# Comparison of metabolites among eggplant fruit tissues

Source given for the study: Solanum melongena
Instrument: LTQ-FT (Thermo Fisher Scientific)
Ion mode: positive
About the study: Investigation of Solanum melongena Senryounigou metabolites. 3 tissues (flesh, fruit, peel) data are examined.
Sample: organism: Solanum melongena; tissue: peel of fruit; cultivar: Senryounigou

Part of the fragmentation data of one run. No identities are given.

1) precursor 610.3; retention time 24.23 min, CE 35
{195.2, 16} {365.2, 10} {368.2, 11} {397.2, 100} {398.3, 25} {436.3, 15} {448.3, 96} {449.4, 22} {577.3, 24} {578.3, 11}

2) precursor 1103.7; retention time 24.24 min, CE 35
{486.3, 13} {607.3, 11} {647.4, 23} {665.3, 100} {666.3, 43} {892.5, 13} {1043.4, 43} {1044.5, 26} {1083.6, 24} {1084.6, 15}

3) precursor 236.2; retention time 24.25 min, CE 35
{86.1, 100} {87.1, 6}

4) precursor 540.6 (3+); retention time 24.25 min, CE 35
{491.6, 13} {498.0, 3} {509.8, 7} {526.3, 3} {583.3, 2} {679.8, 5} {680.6, 4} {736.6, 100} {737.5, 23} {738.1, 4}

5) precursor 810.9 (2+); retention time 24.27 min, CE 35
{666.1, 18} {680.1, 63} {681.0, 13} {722.8, 16} {736.7, 100} {737.5, 21} {788.2, 15} {793.7, 8} {1164.6, 22} {1165.6, 12}

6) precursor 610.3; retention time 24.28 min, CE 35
{195.2, 13} {236.3, 10} {365.2, 12} {368.2, 8} {397.3, 92} {398.3, 23} {436.2, 15} {448.2, 100} {449.3, 24} {577.3, 22}

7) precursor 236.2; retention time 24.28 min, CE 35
{86.1, 100} {87.1, 6}

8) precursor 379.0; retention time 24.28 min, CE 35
{310.0, 100} {311.0, 13} {312.0, 28}

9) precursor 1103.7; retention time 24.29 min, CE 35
{485.3, 13} {486.4, 12} {607.4, 16} {647.4, 25} {665.3, 100} {666.3, 35} {1043.4, 33} {1044.6, 19} {1083.7, 22} {1084.7, 13}

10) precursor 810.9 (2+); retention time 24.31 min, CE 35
{666.1, 14} {680.1, 53} {681.1, 14} {722.6, 15} {736.6, 100} {737.6, 21} {787.9, 10} {1164.6, 17} {1165.5, 10} {1221.7, 9}

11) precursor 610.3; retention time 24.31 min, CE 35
{195.1, 17} {365.3, 13} {368.2, 11} {397.3, 92} {398.3, 26} {436.2, 11} {448.3, 100} {449.2, 24} {577.3, 21} {578.3, 8}

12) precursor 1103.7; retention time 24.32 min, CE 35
{485.3, 13} {607.4, 12} {647.4, 20} {665.4, 100} {666.4, 40} {892.6, 14} {1043.5, 33} {1044.5, 26} {1083.6, 20} {1084.6, 20}

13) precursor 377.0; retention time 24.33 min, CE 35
{308.0, 100} {309.1, 15} {310.0, 85}

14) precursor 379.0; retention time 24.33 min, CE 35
{310.0, 100} {311.0, 15} {312.0, 31}

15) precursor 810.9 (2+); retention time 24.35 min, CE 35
{666.1, 27} {680.1, 99} {681.1, 24} {722.7, 30} {736.5, 100} {737.1, 73} {788.2, 26} {1065.5, 17} {1164.6, 33} {1165.6, 19}

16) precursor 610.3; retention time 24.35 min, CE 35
{195.2, 14} {236.2, 9} {365.2, 11} {368.2, 11} {397.2, 98} {398.4, 25} {436.2, 11} {448.3, 100} {449.3, 22} {577.3, 23}

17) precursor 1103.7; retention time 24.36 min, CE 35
{485.4, 13} {486.4, 13} {607.4, 10} {647.4, 17} {665.3, 100} {666.4, 40} {1043.5, 30} {1044.4, 19} {1083.7, 25} {1084.7, 12}

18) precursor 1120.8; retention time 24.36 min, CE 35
{648.5, 8} {665.4, 35} {666.4, 50} {891.9, 7} {892.6, 15} {893.5, 21} {1044.6, 26} {1084.6, 13} {1101.5, 40} {1102.5, 100}

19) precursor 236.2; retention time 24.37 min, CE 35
{86.1, 100} {87.1, 6}

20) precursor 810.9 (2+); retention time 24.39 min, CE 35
{666.1, 19} {680.1, 61} {681.0, 17} {722.7, 19} {736.6, 100} {737.6, 16} {787.8, 11} {788.6, 12} {1164.5, 22} {1165.6, 16}

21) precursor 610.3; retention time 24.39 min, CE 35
{195.2, 17} {236.3, 12} {368.3, 12} {397.2, 100} {398.2, 22} {436.4, 11} {448.2, 99} {449.3, 23} {577.4, 21} {578.4, 9}

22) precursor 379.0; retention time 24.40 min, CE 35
{310.1, 100} {311.0, 14} {312.0, 29}

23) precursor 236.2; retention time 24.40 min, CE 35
{86.1, 100} {87.1, 5}

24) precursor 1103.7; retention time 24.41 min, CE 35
{485.4, 13} {486.4, 14} {607.4, 14} {647.4, 28} {665.4, 100} {666.4, 32} {1043.5, 34} {1044.4, 20} {1083.6, 19} {1084.6, 12}

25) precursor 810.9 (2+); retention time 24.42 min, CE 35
{665.9, 10} {679.8, 31} {680.5, 37} {722.4, 11} {723.2, 10} {736.7, 100} {737.5, 15} {788.1, 18} {1164.6, 20} {1165.6, 13}

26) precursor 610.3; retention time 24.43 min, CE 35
{195.2, 14} {365.3, 12} {368.3, 9} {397.3, 100} {398.3, 29} {436.2, 13} {448.3, 97} {449.4, 25} {577.3, 30} {578.4, 9}

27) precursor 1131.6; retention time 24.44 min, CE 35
{411.3, 21} {429.4, 100} {591.3, 31} {920.5, 15} {940.4, 16} {951.2, 29} {967.4, 22} {1112.6, 59} {1113.7, 24} {1114.6, 33}

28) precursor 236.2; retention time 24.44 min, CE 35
{86.1, 100} {87.1, 6}

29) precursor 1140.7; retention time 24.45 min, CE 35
{1010.5, 4} {1053.7, 5} {1081.6, 100} {1082.7, 55} {1083.6, 23} {1084.6, 8} {1111.7, 3} {1121.7, 40} {1122.6, 25} {1123.7, 8}

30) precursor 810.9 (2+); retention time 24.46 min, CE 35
{665.9, 14} {680.1, 100} {681.0, 19} {722.7, 25} {736.4, 87} {737.1, 96} {788.0, 31} {1065.5, 14} {1164.6, 34} {1165.6, 19}

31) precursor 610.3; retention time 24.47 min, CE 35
{195.2, 16} {365.4, 9} {396.6, 10} {397.3, 94} {398.3, 22} {436.2, 13} {448.3, 100} {449.3, 22} {577.3, 21} {578.3, 8}

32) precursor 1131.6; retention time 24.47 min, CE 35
{411.3, 16} {429.4, 100} {591.3, 11} {643.1, 11} {951.4, 11} {957.6, 11} {1104.9, 14} {1112.4, 61} {1113.6, 13} {1114.7, 11}

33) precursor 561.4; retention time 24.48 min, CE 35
{257.3, 32} {419.2, 22} {436.8, 18} {437.5, 27} {455.4, 42} {525.4, 40} {526.4, 50} {527.5, 17} {543.4, 100} {544.4, 69}

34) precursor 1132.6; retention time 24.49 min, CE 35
{411.3, 20} {429.4, 100} {430.4, 22} {591.6, 18} {737.4, 14} {823.5, 12} {1101.4, 67} {1112.4, 25} {1114.6, 33} {1115.5, 15}

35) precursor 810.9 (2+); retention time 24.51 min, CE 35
{666.1, 28} {680.1, 92} {681.1, 25} {722.7, 30} {736.4, 100} {737.0, 85} {737.6, 30} {788.6, 21} {1164.6, 41} {1165.6, 18}

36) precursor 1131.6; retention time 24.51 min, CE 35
{411.5, 33} {429.4, 100} {573.3, 15} {591.3, 58} {592.2, 15} {822.8, 24} {969.9, 13} {1112.5, 77} {1113.6, 54} {1114.6, 46}

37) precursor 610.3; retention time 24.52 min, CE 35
{195.1, 15} {236.3, 9} {365.2, 11} {368.3, 10} {397.2, 100} {398.3, 22} {436.3, 12} {448.3, 86} {449.3, 22} {577.3, 24}

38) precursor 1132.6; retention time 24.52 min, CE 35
{411.3, 22} {429.4, 100} {430.4, 23} {591.5, 27} {823.1, 17} {1101.5, 68} {1112.5, 28} {1113.6, 23} {1114.6, 21} {1115.6, 13}

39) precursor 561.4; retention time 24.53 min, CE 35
{257.2, 31} {419.4, 14} {437.4, 34} {455.4, 23} {525.6, 27} {526.5, 29} {542.4, 12} {543.4, 100} {544.5, 57} {545.5, 13}

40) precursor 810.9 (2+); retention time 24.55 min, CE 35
{666.2, 30} {680.1, 92} {681.0, 20} {722.7, 29} {736.4, 96} {737.2, 100} {788.1, 30} {793.2, 17} {1164.6, 31} {1165.7, 19}

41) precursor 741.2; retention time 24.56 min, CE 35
{257.1, 4} {275.0, 1} {287.1, 100} {288.4, 2} {293.2, 24} {449.0, 8} {579.1, 1}

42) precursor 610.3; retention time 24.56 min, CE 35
{195.2, 16} {236.2, 8} {365.3, 16} {397.2, 100} {398.4, 25} {436.2, 15} {448.3, 89} {449.3, 26} {577.3, 20} {578.4, 9}

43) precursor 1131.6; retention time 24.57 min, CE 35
{411.4, 42} {429.4, 100} {737.0, 27} {938.2, 24} {967.6, 19} {968.3, 17} {969.0, 16} {1112.5, 87} {1113.5, 63} {1114.5, 42}

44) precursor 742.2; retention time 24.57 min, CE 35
{257.2, 2} {275.1, 2} {287.1, 100} {288.2, 10} {293.1, 25} {294.3, 3} {449.1, 8} {607.4, 2} {646.8, 2} {730.6, 2}

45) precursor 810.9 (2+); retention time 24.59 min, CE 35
{665.9, 13} {666.8, 12} {680.1, 64} {681.0, 13} {722.7, 18} {736.6, 100} {737.6, 23} {788.6, 12} {1164.6, 18} {1165.6, 13}

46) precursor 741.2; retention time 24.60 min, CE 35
{213.3, 3} {257.1, 2} {258.1, 2} {287.1, 100} {293.1, 27} {448.9, 16} {455.1, 5} {646.7, 4} {655.2, 2} {655.9, 2}

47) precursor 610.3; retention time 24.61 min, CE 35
{195.1, 19} {365.3, 14} {368.3, 11} {397.3, 92} {398.3, 23} {436.2, 12} {448.3, 100} {449.3, 24} {577.4, 26} {578.4, 11}

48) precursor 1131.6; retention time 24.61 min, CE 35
{429.4, 89} {446.6, 16} {822.7, 17} {940.5, 16} {951.4, 26} {1097.5, 18} {1112.5, 100} {1113.6, 23} {1114.6, 61} {1115.5, 26}

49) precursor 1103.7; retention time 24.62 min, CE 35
{485.3, 11} {486.3, 11} {647.4, 20} {665.3, 100} {666.3, 43} {892.4, 13} {1043.4, 34} {1044.5, 24} {1083.6, 20} {1084.7, 14}

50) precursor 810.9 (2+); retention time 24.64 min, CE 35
{665.9, 15} {680.2, 100} {681.1, 16} {722.7, 24} {736.4, 90} {737.1, 82} {788.1, 29} {1065.5, 15} {1164.6, 31} {1165.7, 21}

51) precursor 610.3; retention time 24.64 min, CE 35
{195.1, 15} {236.3, 8} {365.3, 12} {368.2, 12} {397.3, 100} {398.4, 24} {436.2, 15} {448.3, 97} {449.3, 20} {577.4, 23}

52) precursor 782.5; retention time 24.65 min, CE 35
{471.3, 18} {472.4, 10} {473.3, 10} {512.4, 16} {530.4, 28} {531.4, 12} {762.5, 14} {763.7, 11} {764.5, 100} {765.5, 53}

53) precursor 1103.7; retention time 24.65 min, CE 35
{485.4, 15} {607.3, 11} {647.3, 22} {648.4, 11} {665.3, 100} {666.4, 35} {1043.5, 38} {1044.6, 21} {1083.7, 22} {1084.7, 13}

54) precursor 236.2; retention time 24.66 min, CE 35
{86.1, 100} {87.1, 6}

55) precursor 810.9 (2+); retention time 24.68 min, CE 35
{666.5, 13} {679.8, 32} {680.6, 34} {722.6, 16} {736.6, 100} {737.6, 22} {788.2, 16} {1065.5, 9} {1164.6, 19} {1165.5, 14}

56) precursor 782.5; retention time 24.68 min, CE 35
{471.3, 17} {472.4, 8} {473.4, 10} {512.4, 19} {530.4, 24} {762.5, 17} {763.6, 14} {764.5, 100} {765.5, 51} {766.5, 8}

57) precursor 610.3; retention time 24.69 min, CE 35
{195.1, 14} {365.3, 13} {368.2, 12} {397.3, 98} {398.3, 29} {436.2, 13} {448.3, 100} {449.3, 21} {577.3, 24} {578.4, 12}

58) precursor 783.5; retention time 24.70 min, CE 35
{473.5, 14} {512.4, 9} {530.4, 19} {543.3, 7} {746.6, 9} {747.5, 8} {763.5, 9} {764.5, 100} {765.5, 54} {766.5, 15}

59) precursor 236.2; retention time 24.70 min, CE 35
{86.1, 100} {87.1, 5}

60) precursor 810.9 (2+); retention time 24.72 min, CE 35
{665.9, 12} {666.6, 10} {679.8, 31} {680.5, 26} {722.6, 19} {736.7, 100} {737.6, 19} {788.2, 13} {1164.6, 21} {1165.6, 12}

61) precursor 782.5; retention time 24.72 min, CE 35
{471.4, 15} {473.4, 11} {512.4, 7} {530.4, 10} {746.4, 9} {762.6, 25} {763.6, 15} {764.5, 100} {765.5, 56} {766.5, 9}

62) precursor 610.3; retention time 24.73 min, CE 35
{195.1, 14} {236.2, 8} {365.3, 12} {368.2, 11} {397.2, 100} {398.3, 19} {436.2, 11} {448.3, 94} {449.3, 26} {577.4, 20}

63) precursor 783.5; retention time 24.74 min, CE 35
{473.3, 10} {512.5, 6} {530.4, 8} {543.4, 7} {746.7, 6} {747.6, 6} {763.5, 12} {764.5, 100} {765.6, 48} {766.5, 12}

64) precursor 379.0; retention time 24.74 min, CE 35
{308.2, 1} {309.2, 6} {310.1, 100} {311.1, 15} {312.0, 25}

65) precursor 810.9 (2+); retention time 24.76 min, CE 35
{666.1, 17} {679.9, 34} {680.5, 33} {723.0, 16} {736.6, 100} {737.5, 20} {787.9, 14} {788.7, 10} {1164.6, 19} {1165.6, 11}

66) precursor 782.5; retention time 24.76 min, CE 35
{471.4, 9} {472.4, 8} {473.3, 10} {530.5, 9} {746.6, 8} {762.6, 35} {763.5, 20} {764.5, 100} {765.5, 45} {766.5, 8}

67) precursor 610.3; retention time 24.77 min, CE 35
{195.2, 15} {365.3, 16} {368.3, 12} {397.2, 100} {398.3, 26} {436.1, 15} {448.3, 97} {449.3, 25} {577.4, 19} {578.4, 10}

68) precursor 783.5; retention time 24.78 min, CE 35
{472.4, 7} {473.3, 13} {474.3, 7} {543.5, 9} {713.4, 7} {747.6, 7} {763.6, 31} {764.5, 100} {765.5, 47} {766.5, 20}

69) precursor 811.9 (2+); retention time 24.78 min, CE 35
{666.2, 15} {680.1, 52} {681.0, 11} {722.7, 16} {736.7, 100} {737.6, 23} {788.1, 21} {793.6, 9} {1164.6, 15} {1165.6, 11}

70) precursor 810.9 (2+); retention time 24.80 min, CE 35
{666.1, 17} {680.1, 62} {681.0, 15} {722.7, 16} {736.6, 100} {737.7, 20} {788.2, 17} {1065.6, 11} {1164.6, 20} {1165.6, 15}

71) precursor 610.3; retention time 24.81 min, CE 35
{195.1, 18} {236.2, 8} {365.3, 12} {368.3, 10} {397.3, 100} {398.3, 25} {436.2, 14} {448.3, 99} {449.3, 25} {577.4, 23}

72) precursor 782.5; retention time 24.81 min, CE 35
{454.4, 14} {471.4, 33} {472.4, 25} {473.3, 25} {746.5, 17} {762.5, 72} {763.5, 39} {764.5, 100} {765.5, 45} {766.6, 15}

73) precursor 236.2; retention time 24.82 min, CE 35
{86.1, 100} {87.1, 5}

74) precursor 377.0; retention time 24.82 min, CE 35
{308.0, 100} {309.1, 16} {310.0, 87}

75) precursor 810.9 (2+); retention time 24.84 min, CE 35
{666.1, 30} {680.1, 100} {681.1, 22} {722.4, 18} {736.4, 93} {737.0, 89} {788.2, 25} {793.3, 16} {1164.6, 31} {1165.6, 18}

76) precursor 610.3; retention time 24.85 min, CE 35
{195.1, 13} {236.3, 10} {365.2, 13} {368.4, 9} {397.3, 100} {398.3, 23} {436.2, 14} {448.3, 87} {449.4, 19} {577.3, 22}

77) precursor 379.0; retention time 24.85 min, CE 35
{310.0, 100} {311.1, 14} {312.0, 26}

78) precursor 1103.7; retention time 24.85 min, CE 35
{486.2, 10} {607.3, 10} {647.3, 18} {665.3, 100} {666.4, 34} {892.5, 10} {1043.5, 32} {1044.4, 24} {1083.6, 19} {1084.7, 12}

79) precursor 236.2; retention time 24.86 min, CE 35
{86.1, 100} {87.1, 7}

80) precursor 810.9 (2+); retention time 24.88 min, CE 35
{666.1, 14} {680.1, 58} {681.0, 13} {722.7, 17} {736.6, 100} {737.6, 16} {788.1, 15} {1065.6, 8} {1164.6, 19} {1165.6, 11}

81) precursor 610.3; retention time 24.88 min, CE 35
{195.1, 18} {365.3, 12} {368.2, 13} {397.3, 100} {398.3, 22} {436.2, 15} {448.3, 94} {449.3, 26} {577.4, 22} {578.3, 8}

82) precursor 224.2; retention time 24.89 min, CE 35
{207.2, 100} {208.2, 1}

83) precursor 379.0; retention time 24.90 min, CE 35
{310.1, 100} {311.1, 14} {312.0, 26}

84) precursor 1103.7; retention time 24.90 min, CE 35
{485.3, 12} {486.4, 13} {647.3, 23} {665.3, 100} {666.4, 47} {892.4, 15} {1043.4, 43} {1044.5, 24} {1083.7, 25} {1084.7, 12}

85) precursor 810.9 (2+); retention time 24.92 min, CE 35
{666.1, 38} {680.1, 94} {681.1, 22} {723.1, 21} {736.4, 100} {737.1, 78} {788.1, 27} {793.3, 16} {1164.6, 32} {1165.6, 17}

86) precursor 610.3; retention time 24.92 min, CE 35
{195.1, 14} {365.3, 13} {368.2, 11} {397.2, 100} {398.2, 23} {436.2, 11} {448.2, 98} {449.2, 22} {577.3, 25} {578.4, 7}

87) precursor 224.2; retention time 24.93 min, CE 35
{207.2, 100} {208.2, 2}

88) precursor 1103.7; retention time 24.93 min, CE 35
{485.4, 14} {647.3, 29} {665.3, 100} {666.4, 39} {667.4, 12} {892.5, 19} {1043.4, 40} {1044.5, 24} {1083.6, 25} {1084.7, 24}

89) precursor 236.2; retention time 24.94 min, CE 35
{86.1, 100} {87.1, 6}

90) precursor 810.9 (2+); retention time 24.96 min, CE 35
{666.1, 15} {680.1, 52} {681.1, 9} {736.6, 100} {737.6, 19} {788.1, 17} {1065.6, 10} {1164.6, 19} {1165.6, 12} {1221.7, 9}

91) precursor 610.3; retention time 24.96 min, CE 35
{195.1, 16} {236.3, 9} {365.3, 12} {368.1, 10} {397.3, 89} {398.3, 24} {436.1, 15} {448.3, 100} {449.3, 21} {577.3, 23}

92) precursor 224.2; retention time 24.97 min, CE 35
{207.2, 100} {208.3, 3}

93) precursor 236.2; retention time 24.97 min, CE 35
{86.1, 100} {87.2, 7}

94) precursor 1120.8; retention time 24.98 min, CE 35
{665.3, 28} {666.3, 51} {892.3, 9} {957.7, 9} {1044.4, 35} {1045.6, 7} {1083.7, 8} {1084.7, 15} {1101.7, 37} {1102.6, 100}

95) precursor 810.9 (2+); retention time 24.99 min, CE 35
{666.2, 18} {680.0, 56} {681.0, 16} {722.7, 18} {736.7, 100} {737.5, 17} {788.2, 17} {793.2, 9} {1164.6, 17} {1165.6, 12}

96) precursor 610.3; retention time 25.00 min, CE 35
{195.1, 16} {236.2, 8} {365.2, 14} {368.3, 9} {397.2, 100} {398.2, 28} {436.4, 12} {448.3, 94} {449.2, 22} {577.3, 20}

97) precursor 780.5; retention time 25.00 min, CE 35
{471.4, 12} {580.4, 62} {581.6, 23} {691.4, 13} {734.5, 15} {744.5, 19} {745.5, 22} {762.5, 100} {763.5, 80} {764.5, 33}

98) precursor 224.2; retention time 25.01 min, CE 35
{183.0, 1} {207.2, 100} {208.1, 2}

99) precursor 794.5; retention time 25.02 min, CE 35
{471.4, 5} {472.4, 3} {744.5, 26} {745.5, 16} {746.4, 4} {762.5, 100} {763.5, 55} {764.5, 5} {776.5, 23} {777.6, 14}

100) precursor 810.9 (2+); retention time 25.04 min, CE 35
{666.1, 18} {680.1, 63} {681.2, 9} {722.6, 16} {736.7, 100} {737.6, 17} {788.5, 11} {1164.6, 19} {1165.6, 12} {1221.6, 9}
